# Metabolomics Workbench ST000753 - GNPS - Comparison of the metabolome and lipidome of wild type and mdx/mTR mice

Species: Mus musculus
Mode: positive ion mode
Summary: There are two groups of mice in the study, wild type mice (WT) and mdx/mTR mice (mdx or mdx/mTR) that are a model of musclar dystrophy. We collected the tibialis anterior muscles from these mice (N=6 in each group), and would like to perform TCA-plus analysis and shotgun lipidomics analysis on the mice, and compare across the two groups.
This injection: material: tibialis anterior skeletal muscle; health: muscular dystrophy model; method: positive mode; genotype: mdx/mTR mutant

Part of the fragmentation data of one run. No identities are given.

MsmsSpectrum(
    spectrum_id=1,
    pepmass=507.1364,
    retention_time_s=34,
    peak_list=[(303.0233, 1), (402.8811, 1), (409.1093, 1), (409.1644, 7), (425.1353, 100), (507.1361, 11)]
)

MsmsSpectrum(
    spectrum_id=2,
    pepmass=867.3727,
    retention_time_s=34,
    peak_list=[(451.7271, 3), (453.1656, 100), (454.0556, 3), (454.2498, 1), (454.3931, 3), (454.8811, 17), (867.3699, 14)]
)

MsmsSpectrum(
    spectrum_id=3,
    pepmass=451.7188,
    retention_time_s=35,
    peak_list=[(134.0719, 62), (353.0808, 100)]
)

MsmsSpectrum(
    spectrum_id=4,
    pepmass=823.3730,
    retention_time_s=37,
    peak_list=[(409.1606, 30), (437.1941, 100), (453.1652, 14)]
)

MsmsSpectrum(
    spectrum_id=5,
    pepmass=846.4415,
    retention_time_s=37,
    peak_list=[(119.0855, 12), (135.0805, 5), (281.1386, 11), (295.1176, 4), (397.2018, 4), (413.8947, 2), (415.2110, 100), (432.2379, 52), (846.4424, 19)]
)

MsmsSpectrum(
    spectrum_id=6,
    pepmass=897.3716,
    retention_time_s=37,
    peak_list=[(453.1674, 100), (455.1730, 1), (483.1685, 61), (897.3713, 30)]
)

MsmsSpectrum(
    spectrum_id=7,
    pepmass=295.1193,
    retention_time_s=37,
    peak_list=[(103.0589, 4), (105.0685, 7), (109.1004, 3), (119.0862, 6), (123.0799, 5), (127.0347, 6), (127.0447, 6), (133.0643, 86), (136.9413, 5), (145.0503, 3), (149.0221, 7), (151.0686, 5), (151.1059, 3), (172.1369, 3), (175.0603, 3), (177.1224, 3), (179.1436, 3), (221.1145, 4), (222.1225, 5), (231.2080, 12), (247.1005, 9), (249.2190, 15), (277.1152, 10), (277.1347, 5), (277.1477, 3), (277.1759, 3), (277.2169, 56), (295.1220, 100)]
)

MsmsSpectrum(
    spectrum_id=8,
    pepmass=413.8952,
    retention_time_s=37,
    peak_list=[(88.1138, 64), (91.0528, 17), (119.0843, 100), (160.9852, 58)]
)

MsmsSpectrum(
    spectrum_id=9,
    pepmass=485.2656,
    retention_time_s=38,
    peak_list=[(71.0618, 33), (124.9853, 1), (283.1821, 1), (284.1723, 1), (425.1150, 1), (425.1367, 3), (468.1715, 1), (468.3582, 1), (485.2624, 100)]
)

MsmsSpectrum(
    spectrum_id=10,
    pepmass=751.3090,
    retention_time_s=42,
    peak_list=[(337.1037, 12), (437.1935, 100), (453.1660, 4), (751.3066, 19)]
)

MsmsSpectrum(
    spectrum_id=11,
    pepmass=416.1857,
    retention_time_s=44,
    peak_list=[(69.0353, 1), (91.0549, 2), (107.0860, 3), (108.0891, 2), (115.0540, 1), (117.0701, 2), (118.0732, 1), (119.0857, 100), (120.0889, 67), (129.0547, 2), (133.0647, 4), (134.0681, 2), (135.0804, 16), (136.0838, 10), (147.0646, 2), (281.1385, 4), (282.1418, 7), (295.1184, 1), (296.1209, 3), (398.2025, 4)]
)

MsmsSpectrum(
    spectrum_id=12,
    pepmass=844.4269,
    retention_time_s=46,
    peak_list=[(119.0861, 10), (133.0645, 4), (135.0791, 2), (263.1273, 9), (279.1234, 13), (281.1381, 6), (395.1833, 7), (413.1995, 47), (415.2113, 100), (427.1403, 4), (429.1413, 1), (429.2100, 2), (429.2612, 2), (430.2181, 34), (430.2863, 2), (432.2390, 31), (437.1911, 2), (453.1642, 7), (454.1747, 11), (455.1555, 2), (456.1568, 1), (456.1671, 2), (457.1790, 2), (529.2184, 2), (784.2883, 2), (784.3367, 3), (785.4468, 2), (826.5193, 3)]
)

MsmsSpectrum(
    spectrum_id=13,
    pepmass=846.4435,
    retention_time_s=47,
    peak_list=[(119.0857, 10), (135.0803, 3), (281.1386, 9), (295.1175, 2), (397.2009, 2), (415.2109, 100), (432.2377, 33), (846.4414, 16)]
)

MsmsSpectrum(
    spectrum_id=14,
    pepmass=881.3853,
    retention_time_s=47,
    peak_list=[(437.1911, 1), (453.1635, 32), (467.1830, 100), (881.3895, 33)]
)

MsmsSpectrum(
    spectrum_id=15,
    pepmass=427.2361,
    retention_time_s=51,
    peak_list=[(59.0632, 18), (89.0625, 1), (133.0599, 1), (283.1662, 2), (367.1600, 1), (409.3118, 1), (409.3306, 2), (410.3226, 4), (427.2352, 100)]
)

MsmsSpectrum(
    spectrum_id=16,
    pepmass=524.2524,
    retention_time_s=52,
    peak_list=[(331.1304, 10), (339.0375, 1), (377.0893, 4), (387.1904, 8), (395.1003, 16), (433.1522, 8), (451.1643, 100), (507.2260, 8), (524.2560, 19)]
)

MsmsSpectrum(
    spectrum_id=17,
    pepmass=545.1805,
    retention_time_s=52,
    peak_list=[(88.1120, 3), (425.1513, 5), (489.1209, 95), (545.1799, 100)]
)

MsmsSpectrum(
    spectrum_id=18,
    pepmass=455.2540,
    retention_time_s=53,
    peak_list=[(59.0627, 41), (453.7211, 4), (455.2510, 100)]
)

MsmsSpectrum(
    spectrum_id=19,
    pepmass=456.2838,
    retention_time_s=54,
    peak_list=[(59.0628, 100), (60.0667, 12), (88.1124, 81), (119.0888, 22), (156.1366, 17), (230.2497, 10), (261.1092, 13), (305.1734, 6), (358.3377, 5), (397.2065, 14), (407.2658, 8), (421.3027, 6), (421.3206, 8), (439.2403, 9), (439.3338, 20)]
)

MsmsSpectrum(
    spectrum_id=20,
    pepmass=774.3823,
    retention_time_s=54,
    peak_list=[(119.0851, 8), (133.0651, 1), (135.0806, 3), (163.0748, 12), (229.0845, 1), (281.1411, 6), (295.1177, 2), (343.1505, 18), (360.1773, 15), (397.1982, 1), (415.2116, 100), (432.2343, 34), (438.2115, 2), (714.1111, 1), (774.3868, 19)]
)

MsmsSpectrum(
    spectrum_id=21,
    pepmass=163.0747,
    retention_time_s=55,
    peak_list=[(51.0245, 7), (77.0399, 53), (102.9757, 2), (105.0344, 100), (106.0069, 1), (163.0761, 98)]
)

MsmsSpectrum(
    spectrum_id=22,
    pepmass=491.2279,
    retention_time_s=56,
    peak_list=[(59.0625, 16), (178.1356, 1), (279.1196, 1), (283.0905, 3), (322.1739, 1), (340.1851, 1), (409.1746, 3), (429.1500, 1), (429.1822, 1), (431.1875, 1), (432.2268, 1), (447.1711, 1), (491.2310, 100)]
)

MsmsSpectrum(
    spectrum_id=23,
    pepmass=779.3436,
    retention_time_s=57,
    peak_list=[(365.1355, 69), (365.2343, 1), (437.1922, 100), (453.1609, 1), (479.2458, 2), (717.0999, 1), (719.1290, 1), (779.3438, 35)]
)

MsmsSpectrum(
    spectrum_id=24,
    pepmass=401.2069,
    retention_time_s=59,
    peak_list=[(59.0625, 43), (88.0778, 1), (88.1125, 21), (89.1163, 7), (119.0848, 2), (133.0660, 2), (134.0680, 1), (159.1141, 1), (160.1160, 1), (187.1086, 2), (188.1138, 4), (228.0453, 1), (233.1078, 1), (233.1218, 1), (234.1213, 3), (237.1589, 1), (300.1507, 1), (338.1799, 2), (341.0870, 2), (341.1016, 2), (352.2670, 2), (365.3143, 1), (366.2672, 1), (366.3052, 1), (384.1937, 3), (384.2555, 1), (384.2870, 1), (401.2050, 100)]
)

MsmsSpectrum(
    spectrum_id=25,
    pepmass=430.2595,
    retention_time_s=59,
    peak_list=[(59.0622, 1), (88.0744, 2), (88.1128, 85), (102.1276, 1), (115.0743, 10), (118.0881, 1), (119.0868, 3), (120.0883, 2), (133.0643, 13), (133.1036, 2), (135.0774, 1), (156.9870, 1), (199.1140, 1), (213.0496, 1), (251.1285, 5), (263.1273, 3), (279.1237, 7), (283.0499, 1), (299.1661, 2), (313.1271, 1), (313.1560, 1), (381.2670, 4), (381.2833, 3), (395.3062, 2), (413.2146, 33), (413.2762, 1), (413.3218, 3), (430.2555, 100)]
)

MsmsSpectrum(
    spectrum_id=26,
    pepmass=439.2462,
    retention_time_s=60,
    peak_list=[(83.0518, 2), (91.0537, 3), (111.0462, 7), (113.0585, 2), (117.0709, 4), (119.0845, 97), (129.0515, 4), (133.0633, 13), (151.0811, 1), (153.0860, 1), (189.1221, 1), (229.1250, 3), (256.9648, 3), (261.1115, 34), (263.1289, 6), (304.1177, 2), (305.1706, 8), (319.1472, 1), (341.2913, 1), (351.2372, 2), (379.1360, 1), (379.1888, 2), (381.2248, 2), (421.2207, 2), (421.3467, 3), (422.2758, 2), (439.2448, 100)]
)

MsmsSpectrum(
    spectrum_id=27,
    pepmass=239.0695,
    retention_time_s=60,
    peak_list=[(54.9868, 13), (55.0569, 13), (57.0770, 9), (77.0396, 39), (84.0824, 33), (91.0531, 6), (105.0329, 72), (105.0428, 24), (112.0423, 19), (119.0824, 26), (119.0885, 33), (123.1120, 20), (127.0532, 30), (133.0912, 21), (137.0938, 7), (155.1040, 22), (163.0688, 60), (163.0771, 100), (169.0930, 31), (197.1359, 8), (221.1212, 27), (221.1726, 36), (222.1718, 9)]
)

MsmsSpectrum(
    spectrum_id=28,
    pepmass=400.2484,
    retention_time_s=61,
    peak_list=[(88.0757, 2), (88.1122, 100), (119.0849, 4), (133.0634, 9), (157.0996, 2), (159.1149, 5), (169.1000, 2), (187.1113, 11), (219.1749, 1), (233.1148, 12), (249.1100, 1), (333.2453, 2), (337.1752, 3), (344.1277, 2), (351.2495, 2), (365.3029, 3), (383.1865, 6), (383.2732, 2), (383.2953, 1), (400.2462, 67)]
)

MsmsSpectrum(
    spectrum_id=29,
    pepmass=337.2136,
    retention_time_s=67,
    peak_list=[(59.0629, 60), (71.0630, 1), (119.0888, 2), (123.1181, 1), (133.0635, 10), (133.1015, 1), (135.1231, 1), (137.1313, 1), (144.0889, 1), (145.0966, 1), (157.0980, 1), (157.1085, 1), (159.0730, 1), (159.1180, 4), (169.1017, 1), (187.1129, 7), (216.9465, 1), (277.2104, 1), (279.1039, 1), (319.2603, 2), (320.1831, 1), (320.2513, 2), (337.2161, 100)]
)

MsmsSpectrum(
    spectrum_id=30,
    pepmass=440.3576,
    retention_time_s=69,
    peak_list=[(71.0886, 4), (85.1015, 2), (88.1147, 2), (89.0581, 7), (102.1259, 2), (119.0838, 3), (133.0847, 15), (162.1086, 3), (177.1130, 7), (180.9805, 4), (185.1871, 3), (198.9904, 6), (229.2183, 6), (239.1591, 2), (271.1404, 2), (273.2461, 7), (283.1727, 38), (283.1951, 3), (289.1370, 3), (339.2106, 4), (379.3003, 4), (380.2328, 2), (405.2440, 5), (405.2980, 5), (423.2069, 3), (423.2345, 4), (423.2899, 5), (423.3281, 100)]
)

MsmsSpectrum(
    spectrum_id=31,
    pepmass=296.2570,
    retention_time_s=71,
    peak_list=[(121.0278, 3), (149.0227, 100), (205.0846, 16), (279.1572, 23), (296.2563, 8)]
)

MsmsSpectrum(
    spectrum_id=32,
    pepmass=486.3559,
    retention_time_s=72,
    peak_list=[(59.0671, 1), (71.0642, 1), (88.1120, 37), (123.0787, 1), (133.0630, 2), (155.1092, 1), (173.1228, 1), (199.0732, 1), (239.1454, 1), (299.1601, 1), (387.3685, 1), (397.1930, 1), (399.2284, 1), (399.2476, 4), (427.2245, 1), (433.3543, 2), (451.3875, 1), (468.2951, 1), (469.2560, 4), (469.3924, 3), (486.3543, 100)]
)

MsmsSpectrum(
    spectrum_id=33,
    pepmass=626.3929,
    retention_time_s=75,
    peak_list=[(184.0728, 26), (503.1888, 2), (550.3322, 3), (564.2314, 1), (568.3398, 100), (626.3933, 16)]
)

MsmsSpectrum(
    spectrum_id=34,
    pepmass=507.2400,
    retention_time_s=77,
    peak_list=[(59.0620, 18), (184.0799, 1), (391.0985, 2), (406.2425, 2), (414.7685, 8), (449.1923, 1), (472.3049, 1), (490.1985, 2), (490.2195, 1), (490.2788, 3), (507.2417, 100)]
)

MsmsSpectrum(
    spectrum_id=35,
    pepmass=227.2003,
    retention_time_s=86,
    peak_list=[(55.0256, 1), (55.0610, 1), (55.0654, 3), (84.0454, 2), (84.0838, 5), (97.1013, 3), (100.0390, 1), (121.1027, 13), (123.0828, 7), (123.1191, 11), (125.0960, 2), (126.0912, 29), (135.1149, 6), (149.1299, 2), (153.1249, 3), (156.0785, 3), (171.1341, 12), (171.1465, 5), (183.1182, 2), (185.0936, 9), (191.1663, 4), (209.1860, 18), (209.2003, 4), (210.0893, 8), (227.1980, 100)]
)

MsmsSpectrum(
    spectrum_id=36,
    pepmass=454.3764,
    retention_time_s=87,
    peak_list=[(57.0715, 2), (71.0868, 1), (88.1132, 1), (89.0585, 3), (89.0682, 1), (133.0857, 6), (141.0882, 1), (149.0226, 2), (177.1118, 4), (177.1560, 1), (195.1168, 2), (199.2047, 1), (243.2314, 1), (283.1761, 16), (287.2603, 1), (313.2730, 16), (387.2859, 2), (387.3137, 1), (393.3297, 3), (413.2635, 15), (419.3146, 2), (436.3395, 3), (437.2968, 1), (437.3456, 49), (454.3707, 100)]
)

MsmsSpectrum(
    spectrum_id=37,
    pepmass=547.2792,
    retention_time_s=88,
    peak_list=[(59.0626, 10), (104.1078, 2), (119.0858, 5), (125.0001, 2), (133.0843, 2), (166.0669, 2), (177.1124, 2), (184.0722, 78), (185.0755, 16), (209.1217, 2), (291.2245, 3), (292.2327, 4), (383.1399, 4), (403.2355, 2), (413.2061, 2), (425.1585, 3), (427.1471, 2), (529.3585, 11), (530.3744, 21), (545.6316, 2), (545.6635, 3), (547.2783, 100)]
)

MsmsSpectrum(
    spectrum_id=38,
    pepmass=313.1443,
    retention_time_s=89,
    peak_list=[(57.0700, 2), (59.0618, 2), (65.0384, 3), (69.0708, 2), (81.0674, 4), (91.0542, 71), (105.0660, 2), (109.0984, 2), (133.0988, 2), (137.0944, 2), (149.0213, 100), (167.0635, 2), (183.1046, 2), (203.1850, 2), (205.0834, 30), (239.0666, 11), (243.1378, 4), (249.1902, 3), (252.9978, 2), (253.1988, 16), (263.1988, 2), (281.2066, 6), (281.2459, 9), (295.2243, 11), (295.2685, 6), (296.1897, 1), (296.2201, 5), (313.1442, 49)]
)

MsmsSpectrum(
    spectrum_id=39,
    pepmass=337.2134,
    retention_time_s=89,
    peak_list=[(59.0625, 100), (201.0460, 2), (277.2074, 1), (279.0852, 3), (279.1024, 1), (305.2479, 1), (319.2116, 1), (319.2695, 2), (320.2582, 1), (320.2835, 2), (337.2115, 69)]
)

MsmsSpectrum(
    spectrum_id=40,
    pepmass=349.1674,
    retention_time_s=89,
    peak_list=[(57.0716, 2), (59.0639, 2), (71.0662, 1), (133.0975, 1), (137.0403, 3), (137.0581, 2), (149.0238, 4), (219.1734, 1), (267.1619, 100), (282.2520, 5), (285.1721, 5), (286.8996, 1), (291.1636, 1), (300.2271, 4), (308.1844, 13), (314.1473, 1), (314.9396, 2), (326.1998, 3), (331.9487, 6), (332.2924, 2), (349.1674, 40)]
)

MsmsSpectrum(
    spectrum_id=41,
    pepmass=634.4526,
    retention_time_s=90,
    peak_list=[(88.1139, 5), (89.0618, 1), (133.0625, 1), (133.0845, 3), (177.1093, 2), (184.0760, 6), (189.1257, 5), (221.1332, 1), (291.2266, 4), (335.2539, 1), (339.1903, 6), (356.2065, 1), (356.2311, 1), (459.2505, 1), (491.2793, 3), (493.3300, 1), (518.3134, 2), (531.2040, 1), (537.4681, 1), (572.1913, 1), (593.3365, 3), (593.3568, 2), (617.1858, 1), (617.4160, 11), (617.4413, 3), (617.4709, 1), (632.5027, 1), (634.4496, 100)]
)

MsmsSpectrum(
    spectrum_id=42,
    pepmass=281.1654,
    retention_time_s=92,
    peak_list=[(57.0706, 2), (65.0370, 1), (84.0812, 1), (93.0344, 3), (121.0274, 4), (122.0317, 3), (123.0316, 4), (147.0836, 1), (147.1162, 1), (149.0232, 56), (150.0259, 86), (151.0281, 100), (161.0390, 1), (193.1880, 1), (205.0852, 6), (206.0876, 12), (207.0914, 22), (211.1180, 1), (281.1651, 34)]
)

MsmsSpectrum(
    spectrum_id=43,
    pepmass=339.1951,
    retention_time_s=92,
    peak_list=[(59.0618, 4), (60.0647, 2), (105.0722, 2), (133.0635, 41), (158.9890, 2), (171.1081, 1), (189.1265, 100), (221.1856, 2), (256.9609, 5), (279.0725, 2), (307.2718, 4), (321.2348, 1), (321.2734, 5), (339.1938, 11)]
)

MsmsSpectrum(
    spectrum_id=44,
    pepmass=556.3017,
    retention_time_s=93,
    peak_list=[(89.0610, 11), (133.0857, 24), (177.1114, 14), (184.0749, 1), (221.1378, 3), (265.1620, 2), (283.1759, 3), (327.2036, 4), (371.2274, 100), (415.2831, 34), (480.3284, 1), (497.3376, 3), (498.3477, 12), (526.3063, 2), (539.4155, 18), (554.6703, 2), (556.2991, 32)]
)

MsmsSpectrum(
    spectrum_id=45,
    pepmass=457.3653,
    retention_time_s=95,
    peak_list=[(59.0637, 19), (62.9813, 1), (97.0620, 1), (133.0625, 8), (133.0786, 3), (134.0720, 1), (237.1385, 1), (295.3543, 2), (296.2975, 69), (316.2796, 10), (328.2981, 7), (362.3007, 2), (390.3161, 5), (397.2214, 4), (399.3610, 36), (413.2351, 2), (439.3441, 8), (440.2602, 2), (440.3150, 14), (457.3671, 100)]
)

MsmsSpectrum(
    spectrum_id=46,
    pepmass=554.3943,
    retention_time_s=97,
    peak_list=[(104.1072, 3), (184.0721, 11), (478.3274, 7), (496.3385, 100), (554.3923, 15)]
)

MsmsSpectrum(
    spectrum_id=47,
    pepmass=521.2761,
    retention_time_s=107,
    peak_list=[(59.0619, 5), (104.1079, 4), (105.0692, 6), (119.0899, 4), (147.0227, 4), (184.0719, 23), (185.0676, 4), (213.0441, 4), (213.0544, 8), (259.0065, 15), (314.2842, 5), (370.1706, 7), (401.2026, 20), (405.1336, 5), (417.0150, 4), (461.1594, 20), (461.2253, 3), (462.2458, 6), (463.2751, 5), (465.1816, 29), (465.1971, 9), (503.3326, 4), (504.2336, 27), (504.2593, 25), (504.3084, 6), (504.3353, 6), (510.3549, 4), (521.2831, 100)]
)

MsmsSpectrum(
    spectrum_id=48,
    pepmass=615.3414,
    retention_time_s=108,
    peak_list=[(59.0621, 4), (89.0596, 13), (133.0849, 30), (134.0886, 6), (177.1111, 17), (178.1134, 7), (221.1376, 5), (222.1391, 4), (371.2243, 4), (415.2530, 74), (416.2559, 100), (598.4562, 14), (615.3453, 83)]
)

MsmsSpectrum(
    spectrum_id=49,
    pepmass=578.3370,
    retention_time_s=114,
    peak_list=[(88.1123, 17), (184.0719, 1), (229.0033, 2), (252.2783, 1), (264.2642, 1), (282.2780, 12), (300.2923, 9), (393.0859, 1), (435.1599, 4), (435.1796, 1), (435.1912, 1), (437.3080, 1), (437.3316, 1), (449.1414, 1), (451.1674, 1), (457.2007, 5), (459.2316, 1), (475.2205, 1), (491.2188, 3), (518.1536, 1), (518.2485, 5), (518.2766, 1), (561.2616, 1), (561.2716, 1), (561.3218, 2), (561.3691, 1), (578.3340, 100)]
)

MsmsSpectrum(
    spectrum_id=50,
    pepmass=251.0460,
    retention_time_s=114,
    peak_list=[(59.0510, 2), (59.0594, 1), (77.0401, 10), (121.0295, 9), (121.0694, 2), (149.0238, 25), (149.0614, 1), (152.0587, 12), (152.0660, 4), (153.0737, 9), (175.0121, 3), (175.0231, 2), (215.0210, 6), (216.1298, 3), (233.0388, 12), (233.1166, 7), (234.2166, 2), (251.0451, 100)]
)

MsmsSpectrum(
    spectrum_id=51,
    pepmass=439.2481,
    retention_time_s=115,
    peak_list=[(107.0844, 2), (119.0854, 2), (129.0545, 1), (133.0652, 3), (133.1014, 1), (135.0795, 8), (145.1009, 2), (149.0947, 2), (157.1007, 1), (159.1161, 3), (161.0955, 1), (161.1346, 3), (171.1149, 1), (175.1117, 1), (199.1096, 3), (207.1008, 7), (263.1266, 6), (266.2859, 1), (267.2873, 10), (285.2986, 6), (305.1786, 4), (319.1923, 100), (320.1983, 4), (337.2013, 2), (379.2174, 23), (421.2937, 5), (421.3292, 2), (439.2486, 86)]
)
